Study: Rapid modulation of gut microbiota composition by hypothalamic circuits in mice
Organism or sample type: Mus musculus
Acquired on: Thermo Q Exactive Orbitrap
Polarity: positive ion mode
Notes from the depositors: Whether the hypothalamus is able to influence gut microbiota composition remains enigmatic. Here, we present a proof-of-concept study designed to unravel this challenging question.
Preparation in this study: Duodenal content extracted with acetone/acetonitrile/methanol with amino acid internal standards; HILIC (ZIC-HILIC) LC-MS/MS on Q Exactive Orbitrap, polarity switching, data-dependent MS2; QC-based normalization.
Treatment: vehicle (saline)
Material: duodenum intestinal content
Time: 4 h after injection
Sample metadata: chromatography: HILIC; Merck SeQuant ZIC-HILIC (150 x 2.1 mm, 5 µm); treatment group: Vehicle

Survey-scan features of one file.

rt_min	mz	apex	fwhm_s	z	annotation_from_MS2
11.76	90.9767	9.5e7	19	-
11.81	64.0160	1.3e8	13	-
11.81	83.0604	5.6e7	13	-
11.81	76.0393	7.1e6	13	1
11.86	147.0764	1.5e7	13	1	C5H10N2O3 [M+H]+
11.86	120.0032	7.5e6	13	-
11.86	191.0403	5.6e6	10	-
11.86	130.0499	3.5e6	13	-
11.92	95.0604	6.6e6	29	-	C5H7N2+
11.92	74.0601	2.3e6	16	-
11.97	76.0394	2.4e7	26	1
12.02	83.0604	5.9e7	22	-
12.02	90.0550	3.9e7	26	-
12.02	133.0608	2.8e7	13	1
12.02	106.0499	1.9e7	10	1
12.02	81.0448	1.9e7	45	-	C4H5N2+
12.02	110.0570	2.8e6	10	-
12.02	104.0706	2.5e6	61	-	C4H10NO2+
12.02	79.9898	1.9e6	58	1
12.08	132.0769	1.0e7	16	1
12.08	173.0210	2.1e6	13	-
12.13	134.0448	6.1e6	13	1	C4H7NO4 [M+H]+
12.29	361.1828	4.5e6	13	1	C13H25N6O6+
12.45	83.0604	5.6e7	13	-
12.45	81.0448	1.9e7	13	-
12.50	151.0615	3.5e6	29	-	C6H7N4O+
12.50	177.0869	2.7e6	13	1
12.61	176.1030	2.4e7	13	1	Citrulline, C6H13N3O3 [M+H]+
12.61	95.0604	7.2e6	32	-	C5H7N2+
12.61	159.0764	4.5e6	13	-	C6H11N2O3+
12.61	198.0849	4.2e6	10	-
12.72	216.0632	4.9e7	13	1
12.72	242.1150	5.8e6	13	1
12.72	238.0449	1.8e6	16	-
12.77	83.0604	6.6e7	42	-
12.94	76.0394	5.4e6	16	-
12.99	90.0549	1.3e8	13	-
12.99	303.1448	4.4e6	13	1
12.99	64.0160	3.2e6	13	-
12.99	218.1134	2.5e6	13	-
13.04	74.0601	5.9e6	13	1
13.09	139.1190	5.7e6	22	-
13.09	130.0863	3.1e6	35	-	C6H12NO2+
13.15	151.0614	3.9e6	32	-	C6H7N4O+
13.15	141.1134	2.0e6	68	1
13.20	74.0601	5.5e6	22	-
13.26	90.0550	1.9e8	26	1
13.26	104.0706	7.4e6	29	1
13.26	94.0620	4.3e6	29	-
13.26	124.1001	3.7e6	35	-
13.26	146.0811	2.5e6	35	1
13.26	74.0965	2.4e6	250	-
13.26	123.0552	2.3e6	19	1	C6H7N2O+
13.26	86.0964	2.1e6	35	-
13.26	138.0913	1.8e6	29	1
13.31	132.1019	7.6e7	35	1
13.31	166.0862	1.7e7	61	-	Phenylalanine, C9H11NO2 [M+H]+
13.31	116.0706	1.6e7	32	1
13.31	269.1605	1.3e7	13	-
13.31	139.1190	8.1e6	13	-
13.31	122.0844	6.0e6	32	-
13.31	90.0913	2.8e6	96	-
13.31	177.1022	2.0e6	19	1
13.36	83.0604	8.4e7	42	1
13.36	81.0448	1.9e7	55	-
13.36	76.0393	1.6e7	35	1
13.36	95.0604	7.3e6	70	-	C5H7N2+
13.41	280.0917	1.1e7	19	-
13.41	537.1946	5.7e6	13	1	C16H40N2NaO12P2+
13.41	296.0654	2.8e6	19	1	C8H20NO6P [M+K]+
13.41	258.1215	2.6e6	16	-
13.41	258.1283	1.8e6	13	-
13.47	258.1100	7.4e8	13	1
13.47	83.0604	7.7e7	13	1
13.47	515.2129	4.6e7	13	1	C16H41N2O12P2+
13.47	772.3151	4.0e6	13	-
13.47	259.1076	2.2e6	13	-
13.47	124.9991	2.1e6	13	-
13.47	184.0732	2.0e6	13	-	C5H15NO4P+
13.47	64.5264	1.8e6	13	-
13.57	150.0583	4.8e6	61	-	Methionine, C5H11NO2S [M+H]+
13.63	81.0448	1.8e7	13	-
13.68	90.0550	3.1e7	32	-
13.68	120.0655	4.5e6	96	-
13.68	132.0768	2.7e6	58	-
13.73	76.0394	1.2e7	42	-
13.73	74.0601	2.3e6	26	-
13.84	83.0604	5.1e7	29	-
13.89	100.0757	1.8e6	32	-	C5H10NO+
14.11	116.0706	3.9e6	13	-
14.16	83.0604	5.0e7	22	-
14.21	90.0913	4.2e6	35	-
14.21	74.0601	2.9e6	38	-
14.27	64.0160	2.6e6	58	-
14.59	184.0734	3.4e8	16	1	C5H15NO4P+
14.59	132.1019	5.2e7	13	-
14.59	118.0862	2.0e7	13	-
14.59	76.0394	7.2e6	77	-
14.59	139.1190	6.0e6	13	-
14.59	550.2051	5.4e6	16	1
